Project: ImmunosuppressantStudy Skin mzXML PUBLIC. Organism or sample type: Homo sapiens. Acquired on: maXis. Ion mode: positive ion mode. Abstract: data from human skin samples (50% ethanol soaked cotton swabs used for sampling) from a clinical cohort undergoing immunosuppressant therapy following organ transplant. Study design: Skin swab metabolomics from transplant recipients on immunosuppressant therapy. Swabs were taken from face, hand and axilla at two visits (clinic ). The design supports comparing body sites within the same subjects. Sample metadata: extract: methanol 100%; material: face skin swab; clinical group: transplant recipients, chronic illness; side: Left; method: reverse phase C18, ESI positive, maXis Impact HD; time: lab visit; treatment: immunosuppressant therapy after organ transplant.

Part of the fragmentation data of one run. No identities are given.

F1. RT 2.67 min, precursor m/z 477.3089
- 87.037 (28)
- 89.059 (100)
- 133.085 (78)
- 177.112 (36)
- 181.048 (44)
- 203.101 (28)
- 221.141 (38)
- 381.195 (28)
- 392.118 (35)
- 425.667 (32)

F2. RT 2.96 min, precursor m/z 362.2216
- 103.053 (13)
- 131.050 (14)
- 135.077 (16)
- 137.060 (100)
- 151.075 (19)
- 163.073 (25)
- 171.078 (20)
- 181.047 (19)
- 232.076 (14)
- 271.097 (13)

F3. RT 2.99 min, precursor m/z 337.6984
- 133.085 (73)
- 189.047 (70)
- 190.050 (47)
- 196.086 (51)
- 218.098 (72)
- 227.070 (51)
- 227.104 (46)
- 277.093 (100)
- 315.153 (51)
- 321.125 (60)

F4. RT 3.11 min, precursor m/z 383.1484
- 89.061 (29)
- 177.110 (18)
- 218.099 (24)
- 233.069 (28)
- 248.141 (43)
- 249.143 (100)
- 250.140 (22)
- 251.082 (29)
- 365.200 (18)
- 381.192 (78)

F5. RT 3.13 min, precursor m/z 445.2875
- 83.037 (14)
- 89.061 (58)
- 133.086 (100)
- 177.113 (55)
- 221.138 (25)
- 240.109 (12)
- 359.191 (18)
- 359.702 (13)
- 403.698 (12)
- 416.217 (12)

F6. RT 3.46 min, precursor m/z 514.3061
- 87.046 (21)
- 89.061 (56)
- 90.063 (16)
- 102.070 (15)
- 117.089 (14)
- 131.068 (20)
- 133.086 (100)
- 134.090 (15)
- 177.111 (68)
- 221.138 (29)

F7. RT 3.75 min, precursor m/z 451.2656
- 189.109 (13)
- 203.106 (10)
- 233.117 (8)
- 235.090 (11)
- 237.100 (8)
- 251.129 (9)
- 335.151 (12)
- 335.180 (17)
- 449.250 (31)
- 451.263 (100)

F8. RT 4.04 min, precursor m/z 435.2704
- 125.097 (10)
- 189.112 (10)
- 213.113 (15)
- 227.128 (13)
- 231.123 (17)
- 245.138 (10)
- 319.150 (12)
- 377.231 (11)
- 433.251 (11)
- 435.272 (100)

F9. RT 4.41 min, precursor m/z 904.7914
- 89.058 (36)
- 133.085 (100)
- 134.091 (10)
- 166.090 (17)
- 175.090 (14)
- 177.110 (83)
- 221.138 (31)
- 283.171 (15)
- 305.157 (11)
- 481.260 (13)

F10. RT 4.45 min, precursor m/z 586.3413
- 89.060 (33)
- 133.086 (76)
- 177.111 (100)
- 221.138 (24)
- 284.138 (31)
- 373.186 (21)
- 419.222 (21)
- 481.253 (21)
- 525.282 (33)
- 569.309 (28)

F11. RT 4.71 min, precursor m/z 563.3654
- 107.086 (100)
- 133.086 (62)
- 149.096 (61)
- 177.054 (52)
- 181.049 (47)
- 309.153 (49)
- 363.211 (61)
- 465.236 (46)
- 504.293 (46)
- 561.337 (85)

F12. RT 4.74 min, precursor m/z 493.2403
- 109.063 (12)
- 125.100 (8)
- 131.087 (8)
- 242.272 (8)
- 249.114 (10)
- 267.156 (9)
- 491.239 (8)
- 491.297 (14)
- 491.367 (8)
- 493.239 (100)

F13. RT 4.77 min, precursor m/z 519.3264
- 115.037 (8)
- 121.104 (9)
- 159.079 (9)
- 180.076 (9)
- 331.137 (10)
- 375.221 (10)
- 403.215 (8)
- 517.274 (11)
- 517.317 (20)
- 519.328 (100)

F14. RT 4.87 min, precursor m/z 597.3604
- 109.066 (9)
- 211.094 (10)
- 235.131 (8)
- 247.135 (8)
- 355.217 (8)
- 411.218 (8)
- 579.305 (8)
- 579.353 (8)
- 595.349 (18)
- 597.359 (100)

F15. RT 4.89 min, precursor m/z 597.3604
- 149.100 (8)
- 167.056 (6)
- 167.107 (7)
- 227.124 (8)
- 285.131 (8)
- 307.170 (14)
- 410.189 (11)
- 437.217 (8)
- 595.347 (31)
- 597.357 (100)

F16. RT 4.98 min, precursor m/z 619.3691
- 125.099 (33)
- 171.101 (30)
- 269.940 (30)
- 397.222 (26)
- 415.230 (35)
- 475.994 (43)
- 477.990 (28)
- 540.005 (100)
- 558.014 (54)
- 617.366 (48)

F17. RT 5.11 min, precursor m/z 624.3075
- 209.079 (5)
- 331.955 (6)
- 393.976 (9)
- 415.976 (5)
- 435.197 (9)
- 476.000 (5)
- 477.991 (9)
- 540.005 (18)
- 558.014 (10)
- 622.030 (100)

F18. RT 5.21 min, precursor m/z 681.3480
- 177.131 (15)
- 227.130 (29)
- 228.125 (14)
- 245.151 (18)
- 263.128 (15)
- 267.121 (28)
- 437.216 (19)
- 493.241 (40)
- 679.463 (16)
- 681.344 (100)

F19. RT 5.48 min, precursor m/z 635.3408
- 145.103 (9)
- 215.132 (9)
- 227.125 (10)
- 249.111 (42)
- 289.145 (9)
- 387.233 (15)
- 447.234 (13)
- 475.234 (19)
- 633.366 (24)
- 635.342 (100)

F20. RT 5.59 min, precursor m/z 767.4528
- 184.071 (8)
- 227.128 (8)
- 353.230 (10)
- 437.211 (10)
- 438.222 (8)
- 511.338 (13)
- 579.352 (15)
- 580.340 (9)
- 765.429 (15)
- 767.453 (100)

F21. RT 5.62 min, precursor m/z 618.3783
- 109.101 (33)
- 227.126 (95)
- 397.224 (31)
- 415.230 (30)
- 455.988 (34)
- 475.999 (29)
- 477.985 (51)
- 540.003 (100)
- 558.021 (53)
- 615.343 (29)

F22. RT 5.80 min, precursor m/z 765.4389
- 189.112 (12)
- 211.093 (7)
- 227.130 (12)
- 291.206 (9)
- 351.221 (8)
- 437.217 (10)
- 577.339 (14)
- 578.342 (16)
- 763.409 (19)
- 765.438 (100)

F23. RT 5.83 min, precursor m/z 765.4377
- 227.127 (16)
- 381.150 (9)
- 385.189 (9)
- 412.213 (10)
- 437.214 (9)
- 438.222 (10)
- 577.332 (25)
- 578.337 (12)
- 763.419 (25)
- 765.437 (100)

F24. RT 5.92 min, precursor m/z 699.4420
- 133.083 (5)
- 133.098 (5)
- 135.116 (4)
- 213.106 (4)
- 333.181 (4)
- 397.218 (6)
- 460.293 (5)
- 605.425 (7)
- 697.422 (11)
- 699.443 (100)

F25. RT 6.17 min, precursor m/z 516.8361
- 109.105 (9)
- 133.086 (10)
- 177.116 (8)
- 190.113 (7)
- 227.128 (11)
- 227.200 (100)
- 228.202 (17)
- 245.137 (6)
- 333.190 (6)
- 515.290 (6)

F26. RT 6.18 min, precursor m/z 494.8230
- 89.064 (6)
- 107.084 (8)
- 133.087 (6)
- 175.939 (6)
- 184.073 (15)
- 227.200 (100)
- 228.201 (20)
- 287.156 (6)
- 333.188 (6)
- 457.262 (6)

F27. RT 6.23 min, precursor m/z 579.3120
- 209.075 (7)
- 210.082 (8)
- 211.091 (8)
- 301.138 (7)
- 369.222 (8)
- 381.224 (8)
- 391.213 (17)
- 576.318 (9)
- 577.340 (13)
- 579.312 (100)

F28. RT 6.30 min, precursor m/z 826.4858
- 189.113 (19)
- 227.128 (99)
- 228.133 (17)
- 245.138 (100)
- 246.142 (15)
- 283.260 (15)
- 313.274 (89)
- 314.275 (17)
- 483.367 (59)
- 484.372 (15)

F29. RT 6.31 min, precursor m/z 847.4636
- 133.085 (5)
- 177.113 (15)
- 184.072 (7)
- 221.139 (6)
- 283.262 (9)
- 313.276 (5)
- 591.227 (8)
- 659.367 (6)
- 685.408 (6)
- 847.465 (100)

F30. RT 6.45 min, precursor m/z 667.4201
- 89.061 (21)
- 133.086 (22)
- 177.113 (32)
- 184.073 (36)
- 283.260 (100)
- 284.265 (22)
- 589.422 (12)
- 664.469 (29)
- 665.466 (16)
- 667.418 (47)

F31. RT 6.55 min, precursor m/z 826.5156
- 89.063 (22)
- 177.117 (15)
- 203.107 (14)
- 210.116 (17)
- 265.143 (16)
- 283.262 (100)
- 284.267 (36)
- 786.613 (14)
- 824.453 (17)
- 824.499 (15)

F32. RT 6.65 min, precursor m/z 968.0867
- 87.042 (5)
- 89.059 (11)
- 117.090 (5)
- 133.085 (20)
- 177.110 (18)
- 221.135 (4)
- 283.258 (100)
- 284.262 (21)

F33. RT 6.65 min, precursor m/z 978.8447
- 89.059 (7)
- 113.058 (4)
- 133.084 (27)
- 177.109 (15)
- 221.136 (4)
- 283.172 (6)
- 283.258 (100)
- 284.261 (23)

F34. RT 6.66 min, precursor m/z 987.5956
- 89.058 (7)
- 133.084 (21)
- 166.088 (5)
- 177.110 (17)
- 221.133 (5)
- 283.258 (100)
- 284.261 (17)

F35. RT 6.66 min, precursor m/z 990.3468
- 89.059 (9)
- 133.083 (22)
- 177.109 (16)
- 221.134 (4)
- 283.173 (5)
- 283.258 (100)
- 284.263 (22)
- 285.267 (5)

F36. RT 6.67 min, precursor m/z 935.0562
- 89.059 (7)
- 117.088 (5)
- 133.082 (15)
- 177.108 (10)
- 221.131 (5)
- 283.255 (100)
- 284.258 (21)

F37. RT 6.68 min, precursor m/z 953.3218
- 89.058 (9)
- 133.083 (22)
- 177.107 (14)
- 221.133 (7)
- 283.255 (100)
- 284.258 (22)
- 377.205 (4)

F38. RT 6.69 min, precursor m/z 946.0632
- 89.058 (6)
- 133.083 (17)
- 166.084 (5)
- 177.107 (11)
- 188.096 (5)
- 221.133 (5)
- 283.255 (100)
- 284.258 (23)

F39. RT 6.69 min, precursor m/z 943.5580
- 89.058 (9)
- 133.082 (28)
- 144.074 (4)
- 177.106 (17)
- 221.136 (6)
- 283.168 (8)
- 283.255 (100)
- 284.258 (30)
- 331.163 (4)

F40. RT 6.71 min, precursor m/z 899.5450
- 89.058 (6)
- 133.084 (16)
- 177.109 (10)
- 283.258 (100)
- 284.262 (25)

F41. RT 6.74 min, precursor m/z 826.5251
- 89.060 (6)
- 133.085 (15)
- 177.112 (8)
- 221.137 (4)
- 283.262 (100)
- 284.265 (24)

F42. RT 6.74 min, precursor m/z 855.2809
- 89.060 (9)
- 133.086 (20)
- 177.112 (12)
- 221.140 (5)
- 283.174 (6)
- 283.262 (100)
- 284.265 (24)

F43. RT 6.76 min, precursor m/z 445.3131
- 107.087 (4)
- 255.232 (22)
- 256.236 (5)
- 257.237 (4)
- 443.336 (100)

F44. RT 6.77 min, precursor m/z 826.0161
- 133.086 (19)
- 177.111 (14)
- 188.103 (8)
- 221.139 (7)
- 243.124 (6)
- 283.264 (100)
- 284.267 (39)
- 311.296 (8)
- 377.216 (9)
- 823.540 (43)

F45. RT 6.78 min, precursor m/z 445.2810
- 255.231 (22)
- 256.236 (6)
- 408.334 (4)
- 443.337 (100)
- 445.287 (4)

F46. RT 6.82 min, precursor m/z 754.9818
- 117.092 (7)
- 133.087 (29)
- 177.112 (17)
- 221.140 (9)
- 255.232 (12)
- 283.171 (9)
- 283.262 (100)
- 284.265 (25)
- 751.516 (13)
- 752.515 (8)

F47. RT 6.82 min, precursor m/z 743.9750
- 89.060 (12)
- 133.086 (15)
- 134.091 (5)
- 177.112 (16)
- 188.102 (4)
- 221.139 (7)
- 283.176 (6)
- 283.263 (100)
- 284.265 (19)
- 311.293 (14)

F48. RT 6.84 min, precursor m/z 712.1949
- 89.060 (15)
- 133.086 (19)
- 177.112 (16)
- 221.138 (5)
- 255.229 (6)
- 283.262 (100)
- 284.266 (21)
- 311.292 (19)
- 333.188 (6)
- 709.463 (5)

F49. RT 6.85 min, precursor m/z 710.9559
- 89.061 (10)
- 131.071 (6)
- 133.086 (17)
- 177.112 (13)
- 221.137 (8)
- 283.262 (100)
- 284.266 (22)
- 311.291 (13)
- 707.493 (6)
- 708.492 (7)

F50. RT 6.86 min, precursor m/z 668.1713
- 89.061 (12)
- 133.086 (23)
- 177.112 (12)
- 184.073 (6)
- 283.263 (100)
- 284.267 (22)
- 311.294 (14)
- 333.188 (6)
- 377.214 (8)
- 421.242 (6)

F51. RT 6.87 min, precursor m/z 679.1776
- 89.061 (9)
- 133.086 (26)
- 177.113 (17)
- 184.072 (8)
- 221.138 (9)
- 283.263 (100)
- 284.267 (23)
- 311.294 (28)
- 677.429 (9)
- 677.475 (10)

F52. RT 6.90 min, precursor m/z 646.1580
- 89.061 (23)
- 109.103 (12)
- 133.087 (23)
- 177.112 (16)
- 178.118 (11)
- 243.121 (13)
- 283.176 (12)
- 283.262 (100)
- 284.268 (21)
- 311.295 (64)

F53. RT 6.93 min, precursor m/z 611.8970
- 89.060 (22)
- 133.087 (44)
- 177.113 (31)
- 188.101 (14)
- 221.138 (18)
- 269.247 (17)
- 283.170 (17)
- 283.262 (91)
- 311.295 (100)
- 312.298 (44)

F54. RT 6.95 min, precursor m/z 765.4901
- 89.062 (12)
- 133.086 (30)
- 159.103 (8)
- 177.112 (28)
- 221.137 (11)
- 283.176 (9)
- 283.263 (67)
- 284.266 (15)
- 311.294 (100)
- 312.298 (32)

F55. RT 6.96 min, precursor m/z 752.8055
- 89.061 (10)
- 133.087 (29)
- 166.090 (8)
- 177.112 (15)
- 283.175 (8)
- 283.263 (49)
- 284.268 (12)
- 311.295 (100)
- 312.297 (23)
- 481.261 (7)

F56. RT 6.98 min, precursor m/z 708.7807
- 89.060 (6)
- 133.086 (17)
- 177.111 (11)
- 283.262 (100)
- 284.267 (17)
- 311.295 (15)
- 312.296 (8)
- 333.186 (10)
- 375.198 (5)
- 377.213 (7)

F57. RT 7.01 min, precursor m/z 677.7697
- 89.062 (13)
- 133.086 (15)
- 177.110 (8)
- 221.138 (6)
- 283.262 (100)
- 284.265 (22)
- 311.293 (20)
- 312.295 (7)
- 333.191 (7)
- 377.219 (6)

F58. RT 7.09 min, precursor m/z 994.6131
- 89.060 (17)
- 102.069 (4)
- 117.092 (4)
- 133.084 (28)
- 175.089 (4)
- 177.112 (16)
- 311.292 (100)
- 312.297 (24)
- 355.322 (4)

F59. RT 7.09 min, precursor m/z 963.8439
- 89.060 (6)
- 133.086 (21)
- 177.110 (11)
- 210.114 (5)
- 221.138 (5)
- 283.174 (4)
- 311.292 (100)
- 312.296 (22)
- 313.299 (4)

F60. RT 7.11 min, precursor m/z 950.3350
- 89.060 (9)
- 133.085 (23)
- 177.110 (13)
- 188.102 (5)
- 221.138 (6)
- 283.172 (7)
- 311.292 (100)
- 312.295 (23)
- 615.417 (7)
- 616.419 (11)
